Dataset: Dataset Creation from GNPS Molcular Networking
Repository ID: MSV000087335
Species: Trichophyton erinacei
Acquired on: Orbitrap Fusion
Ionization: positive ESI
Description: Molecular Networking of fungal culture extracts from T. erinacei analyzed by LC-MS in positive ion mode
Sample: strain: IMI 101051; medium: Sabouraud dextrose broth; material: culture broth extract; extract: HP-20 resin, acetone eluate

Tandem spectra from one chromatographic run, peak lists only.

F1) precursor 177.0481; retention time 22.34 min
msms = [
    (149.125,100),
    (147.963,94),
    (134.000,65),
    (111.038,29),
    (160.122,20),
    (134.971,13),
    (161.995,13),
    (106.078,12),
    (120.850,11),
    (130.090,11),
    (132.959,10),
    (160.883,9),
    (145.934,7),
    (94.003,7),
    (162.999,7),
    (119.071,7),
    (118.068,6),
    (150.078,6)
]

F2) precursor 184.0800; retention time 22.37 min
msms = [
    (86.043,100),
    (125.049,27),
    (59.968,12),
    (87.056,7),
    (166.034,6),
    (70.998,4)
]

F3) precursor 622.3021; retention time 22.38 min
msms = [
    (556.210,100),
    (604.272,30),
    (220.020,28),
    (337.196,23),
    (586.387,13),
    (538.189,11),
    (286.060,11),
    (268.098,4),
    (557.269,3),
    (605.355,3)
]

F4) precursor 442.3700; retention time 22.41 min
msms = [
    (144.167,100),
    (398.317,45),
    (355.251,44),
    (200.196,22),
    (399.346,14),
    (356.201,14),
    (162.173,9),
    (145.106,7),
    (218.150,5),
    (201.074,3),
    (383.299,2)
]

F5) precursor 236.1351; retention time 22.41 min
msms = [
    (131.087,100),
    (144.109,68),
    (75.085,49),
    (86.976,49),
    (162.157,32),
    (218.154,27),
    (85.021,25),
    (102.996,19),
    (158.960,15),
    (104.991,10),
    (93.035,9),
    (131.897,7),
    (159.801,6),
    (188.014,5),
    (100.992,5),
    (130.065,5),
    (83.971,4),
    (113.057,4),
    (129.170,4),
    (83.020,4),
    (73.010,3),
    (192.115,3),
    (162.947,3),
    (203.069,3),
    (140.914,2),
    (190.015,2),
    (86.030,2),
    (145.083,2)
]

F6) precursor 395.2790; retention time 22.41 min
msms = [
    (338.190,100),
    (264.256,57),
    (113.107,38),
    (114.056,36),
    (302.235,34),
    (386.122,22),
    (178.072,20),
    (337.324,18),
    (284.206,15),
    (153.145,15),
    (246.215,14),
    (339.128,12),
    (207.083,12),
    (154.103,11),
    (145.944,11),
    (114.877,10),
    (158.946,9),
    (224.077,9),
    (174.803,8),
    (123.049,7),
    (232.124,7),
    (245.148,7),
    (304.824,7),
    (358.352,6),
    (133.053,5),
    (187.158,5),
    (147.099,5),
    (367.198,4)
]

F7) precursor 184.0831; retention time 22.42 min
msms = [
    (86.113,100),
    (125.035,32),
    (60.052,13)
]

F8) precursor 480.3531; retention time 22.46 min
msms = [
    (144.099,100),
    (436.393,92),
    (393.276,77),
    (200.123,37),
    (437.351,28),
    (394.255,20),
    (162.082,14),
    (145.064,7),
    (218.131,6),
    (201.131,4)
]

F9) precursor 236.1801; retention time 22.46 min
msms = [
    (131.085,100),
    (144.159,59),
    (74.983,51),
    (87.043,49),
    (159.129,23),
    (85.032,21),
    (105.127,20),
    (162.115,20),
    (218.156,15),
    (103.044,15),
    (93.117,9),
    (113.072,7),
    (73.095,7),
    (101.994,7),
    (131.901,6),
    (203.148,4),
    (187.992,3),
    (219.002,2),
    (75.969,2)
]

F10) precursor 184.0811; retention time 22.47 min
msms = [
    (86.029,100),
    (125.002,30),
    (60.003,14),
    (166.014,4),
    (71.016,4),
    (86.963,3)
]

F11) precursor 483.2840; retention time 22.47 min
msms = [
    (359.236,100),
    (337.274,61),
    (147.016,45),
    (360.192,11),
    (338.222,7)
]

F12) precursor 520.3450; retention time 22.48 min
msms = [
    (433.223,100),
    (434.241,26),
    (417.290,23),
    (184.095,14),
    (461.265,10),
    (502.293,9),
    (418.232,6)
]

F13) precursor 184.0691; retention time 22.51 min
msms = [
    (86.069,100),
    (124.986,26),
    (60.038,15),
    (70.960,5),
    (166.139,3),
    (87.108,2)
]

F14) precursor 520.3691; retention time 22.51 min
msms = [
    (433.311,100),
    (417.270,32),
    (434.313,25),
    (184.126,15),
    (461.273,12),
    (502.322,9),
    (418.264,7)
]

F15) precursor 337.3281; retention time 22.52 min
msms = [
    (263.281,100),
    (245.220,68),
    (175.129,58),
    (161.112,55),
    (109.120,55),
    (121.156,52),
    (163.142,45),
    (133.125,45),
    (147.131,43),
    (123.126,42),
    (149.149,35),
    (105.097,35),
    (107.091,34),
    (135.097,34),
    (137.107,27),
    (119.151,24),
    (189.167,24),
    (151.140,18),
    (177.156,17),
    (165.133,13),
    (319.227,11),
    (179.189,10),
    (139.121,9),
    (153.035,8),
    (203.189,8),
    (193.216,7),
    (221.263,7),
    (97.039,6)
]

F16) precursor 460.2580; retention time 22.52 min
msms = [
    (441.385,100),
    (423.364,52),
    (373.257,32),
    (442.351,26),
    (355.371,18),
    (424.268,17),
    (417.199,16),
    (263.166,14),
    (275.275,6),
    (415.314,6),
    (405.321,6),
    (343.313,5),
    (362.257,5),
    (183.084,5),
    (154.899,4),
    (245.195,4),
    (374.275,4),
    (361.178,4),
    (306.340,4),
    (271.239,4),
    (177.052,3),
    (339.326,3),
    (255.106,3),
    (211.107,3),
    (372.417,3),
    (201.111,3),
    (274.133,3),
    (321.309,3)
]

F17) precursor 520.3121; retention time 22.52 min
msms = [
    (184.117,100),
    (433.259,68),
    (502.315,57),
    (417.293,22),
    (434.225,13),
    (461.270,10),
    (503.363,8),
    (418.243,6),
    (462.274,3)
]

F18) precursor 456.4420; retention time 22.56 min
msms = [
    (144.088,100),
    (412.374,65),
    (369.288,55),
    (200.131,28),
    (413.324,15),
    (162.091,10),
    (370.235,9),
    (145.051,5),
    (218.091,5),
    (201.121,3),
    (397.314,2)
]

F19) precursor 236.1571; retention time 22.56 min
msms = [
    (131.004,100),
    (144.147,60),
    (87.011,53),
    (74.938,45),
    (159.021,24),
    (218.154,21),
    (105.013,20),
    (103.124,20),
    (84.995,18),
    (162.131,14),
    (190.038,8),
    (93.059,7),
    (84.015,7),
    (101.066,6),
    (130.028,6),
    (129.059,5),
    (162.949,5),
    (192.122,4),
    (188.197,3),
    (145.162,3),
    (118.997,3)
]

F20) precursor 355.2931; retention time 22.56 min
msms = [
    (155.075,100),
    (127.074,86),
    (136.950,13),
    (310.127,8),
    (311.075,3)
]

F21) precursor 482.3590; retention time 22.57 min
msms = [
    (438.381,100),
    (144.115,98),
    (395.309,62),
    (394.263,54),
    (437.427,47),
    (145.040,45),
    (201.177,26),
    (200.134,26),
    (146.104,19),
    (393.295,14),
    (162.032,12),
    (436.526,8),
    (202.128,6),
    (218.095,5),
    (439.210,5),
    (163.117,4),
    (219.062,3),
    (164.105,3)
]

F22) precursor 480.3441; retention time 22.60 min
msms = [
    (144.136,100),
    (393.302,81),
    (436.395,80),
    (200.113,35),
    (437.359,30),
    (394.305,18),
    (162.049,12),
    (145.074,9),
    (218.064,7),
    (201.090,5)
]

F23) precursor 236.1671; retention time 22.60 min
msms = [
    (131.106,100),
    (144.144,93),
    (86.953,76),
    (74.988,52),
    (218.056,43),
    (84.993,28),
    (158.893,12),
    (187.955,6),
    (82.985,5),
    (103.126,5),
    (102.068,4),
    (72.906,4),
    (94.044,3)
]

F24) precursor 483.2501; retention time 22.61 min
msms = [
    (359.257,100),
    (337.282,60),
    (146.951,40),
    (360.251,12),
    (338.237,7)
]

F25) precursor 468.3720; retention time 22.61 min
msms = [
    (144.088,100),
    (424.345,79),
    (381.337,59),
    (200.107,35),
    (425.280,19),
    (382.280,11),
    (162.179,11),
    (218.093,5),
    (145.099,3),
    (201.181,2)
]

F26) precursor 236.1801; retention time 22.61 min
msms = [
    (131.113,100),
    (144.057,73),
    (74.962,68),
    (84.988,58),
    (87.040,57),
    (102.982,38),
    (161.998,38),
    (105.098,33),
    (218.147,33),
    (92.962,16),
    (72.981,14),
    (159.052,13),
    (82.989,9),
    (192.134,6),
    (101.035,5),
    (132.059,4),
    (73.910,4),
    (84.020,3)
]

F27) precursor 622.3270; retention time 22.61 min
msms = [
    (556.275,100),
    (604.306,29),
    (586.268,17),
    (538.272,17),
    (557.337,5),
    (555.601,2),
    (478.268,2),
    (337.277,2)
]

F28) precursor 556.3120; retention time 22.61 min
msms = [
    (538.258,100),
    (337.290,38),
    (539.275,32),
    (220.059,18),
    (338.215,13)
]

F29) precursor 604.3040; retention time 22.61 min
msms = [
    (556.244,100),
    (586.301,49),
    (538.253,41),
    (557.268,17),
    (539.286,16),
    (587.327,10),
    (568.233,8),
    (337.232,6),
    (220.047,3),
    (569.215,2)
]

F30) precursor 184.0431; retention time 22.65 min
msms = [
    (86.052,100),
    (124.970,29),
    (59.994,14),
    (71.029,6),
    (166.032,5),
    (87.053,3)
]

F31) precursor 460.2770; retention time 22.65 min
msms = [
    (441.371,100),
    (423.300,63),
    (442.388,36),
    (263.280,28),
    (373.276,25),
    (424.392,20),
    (417.148,15),
    (343.217,13),
    (371.272,8),
    (356.158,8),
    (355.189,8),
    (405.291,7),
    (374.345,7),
    (326.691,6),
    (275.292,5),
    (418.028,5),
    (443.157,4),
    (255.111,4),
    (416.185,4),
    (301.255,4),
    (183.084,4),
    (372.219,4),
    (346.209,4),
    (144.143,4),
    (306.158,4),
    (289.060,4),
    (325.390,3),
    (297.195,3)
]

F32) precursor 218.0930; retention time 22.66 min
msms = [
    (172.093,100),
    (190.149,61),
    (200.099,28),
    (162.093,17),
    (173.065,15),
    (143.998,11),
    (189.066,11),
    (136.085,10),
    (177.057,9),
    (147.175,9),
    (161.023,8),
    (191.035,8),
    (138.038,8),
    (164.089,7),
    (148.000,6),
    (199.159,6),
    (166.012,5),
    (176.086,5),
    (134.144,5),
    (200.905,5),
    (160.033,4),
    (175.029,4),
    (145.030,4),
    (159.031,4),
    (131.032,3),
    (208.083,3),
    (187.984,3),
    (124.021,2)
]

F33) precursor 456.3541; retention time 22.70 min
msms = [
    (144.078,100),
    (412.393,60),
    (369.304,48),
    (200.160,18),
    (413.259,7),
    (161.996,7),
    (370.241,4),
    (145.036,3),
    (200.939,3),
    (410.028,2),
    (218.255,2)
]

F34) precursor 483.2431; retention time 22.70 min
msms = [
    (337.270,100),
    (359.191,67),
    (146.995,60),
    (439.197,35),
    (440.312,19),
    (360.194,18),
    (338.251,17),
    (176.970,4)
]

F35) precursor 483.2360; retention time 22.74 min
msms = [
    (337.303,100),
    (359.279,49),
    (146.971,45),
    (439.193,33),
    (338.269,25),
    (440.203,12),
    (360.272,11),
    (177.020,2)
]

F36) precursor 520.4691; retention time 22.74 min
msms = [
    (502.276,100),
    (184.100,42),
    (503.312,29),
    (185.067,2)
]

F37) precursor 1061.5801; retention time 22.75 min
msms = [
    (542.263,100),
    (483.213,34),
    (543.228,24),
    (484.116,7),
    (623.482,5),
    (534.318,4),
    (973.512,3),
    (958.278,3),
    (972.491,2)
]

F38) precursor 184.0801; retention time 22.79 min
msms = [
    (86.022,100),
    (125.038,37),
    (60.090,17),
    (86.914,7),
    (71.041,2)
]

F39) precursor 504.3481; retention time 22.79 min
msms = [
    (444.261,100),
    (443.173,13),
    (445.012,11),
    (289.268,2),
    (264.130,2)
]

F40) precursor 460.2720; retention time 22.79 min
msms = [
    (263.225,100),
    (417.221,57),
    (245.278,37),
    (306.308,26),
    (145.086,21),
    (415.411,21),
    (144.107,19),
    (372.328,18),
    (264.226,17),
    (154.953,13),
    (418.295,9),
    (289.218,9),
    (146.073,8),
    (442.239,8),
    (277.240,8),
    (371.222,6),
    (370.248,6),
    (443.326,6),
    (307.267,5),
    (414.290,5),
    (165.182,5),
    (202.143,4),
    (348.062,3),
    (337.139,3),
    (362.185,2),
    (246.050,2),
    (147.073,2)
]

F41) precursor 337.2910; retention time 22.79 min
msms = [
    (319.206,100),
    (121.127,91),
    (245.262,91),
    (263.255,88),
    (135.021,75),
    (133.074,57),
    (175.192,56),
    (163.186,51),
    (189.191,50),
    (161.187,49),
    (177.078,46),
    (109.083,45),
    (107.143,44),
    (119.075,44),
    (149.093,43),
    (147.077,42),
    (203.229,39),
    (123.104,39),
    (137.108,36),
    (185.155,26),
    (249.213,20),
    (301.232,18),
    (171.120,17),
    (131.039,17),
    (179.159,16),
    (277.244,16),
    (320.164,14),
    (261.227,14)
]

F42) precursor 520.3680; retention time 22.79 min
msms = [
    (502.305,100),
    (184.072,29),
    (503.327,10)
]

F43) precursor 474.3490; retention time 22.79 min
msms = [
    (456.330,100),
    (457.334,26),
    (236.211,11)
]

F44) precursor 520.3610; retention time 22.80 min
msms = [
    (502.312,100),
    (184.076,34),
    (503.322,31),
    (185.090,3)
]

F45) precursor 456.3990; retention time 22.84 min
msms = [
    (144.064,100),
    (412.357,53),
    (369.283,48),
    (200.159,27),
    (413.345,18),
    (370.271,12),
    (162.153,9),
    (145.033,6),
    (218.183,4),
    (201.207,4)
]

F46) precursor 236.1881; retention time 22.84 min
msms = [
    (131.078,100),
    (75.071,59),
    (144.132,57),
    (87.062,56),
    (159.037,28),
    (85.007,26),
    (105.117,24),
    (162.068,21),
    (218.032,15),
    (72.991,12),
    (103.036,11),
    (93.031,11),
    (113.069,7),
    (162.906,7),
    (88.115,6),
    (130.122,6),
    (83.040,6),
    (145.072,5),
    (218.996,4),
    (129.042,3),
    (79.978,2)
]

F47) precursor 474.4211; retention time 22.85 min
msms = [
    (456.338,100),
    (457.335,23),
    (236.151,10),
    (458.085,2)
]

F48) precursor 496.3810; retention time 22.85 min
msms = [
    (409.281,100),
    (393.289,31),
    (410.271,20),
    (394.247,6),
    (437.276,3)
]

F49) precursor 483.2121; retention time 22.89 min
msms = [
    (337.258,100),
    (359.244,86),
    (146.935,60),
    (439.258,55),
    (338.209,17),
    (440.298,15),
    (360.144,7),
    (147.850,7),
    (176.980,3)
]

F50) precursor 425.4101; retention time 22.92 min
msms = [
    (407.336,100),
    (215.216,61),
    (285.292,54),
    (231.247,52),
    (343.319,49),
    (229.200,45),
    (259.224,45),
    (217.217,43),
    (339.309,35),
    (203.188,33),
    (191.214,33),
    (187.138,31),
    (257.238,29),
    (159.095,25),
    (201.159,25),
    (369.339,24),
    (173.152,23),
    (189.206,22),
    (177.143,22),
    (243.279,22),
    (383.358,20),
    (341.290,18),
    (283.252,18),
    (195.170,18),
    (301.256,17),
    (175.148,17),
    (163.179,17),
    (327.306,16)
]

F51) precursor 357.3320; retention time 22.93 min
msms = [
    (339.277,100),
    (271.253,52),
    (217.179,44),
    (149.102,20),
    (161.044,16),
    (147.112,16),
    (109.115,15),
    (203.183,15),
    (229.173,15),
    (315.187,15),
    (175.206,14),
    (215.179,14),
    (177.173,13),
    (119.113,13),
    (261.163,12),
    (163.131,11),
    (189.140,11),
    (247.163,10),
    (173.167,10),
    (340.143,10),
    (283.200,10),
    (135.024,9),
    (191.186,8),
    (133.126,8),
    (187.130,8),
    (233.191,7),
    (145.040,7),
    (243.267,6)
]
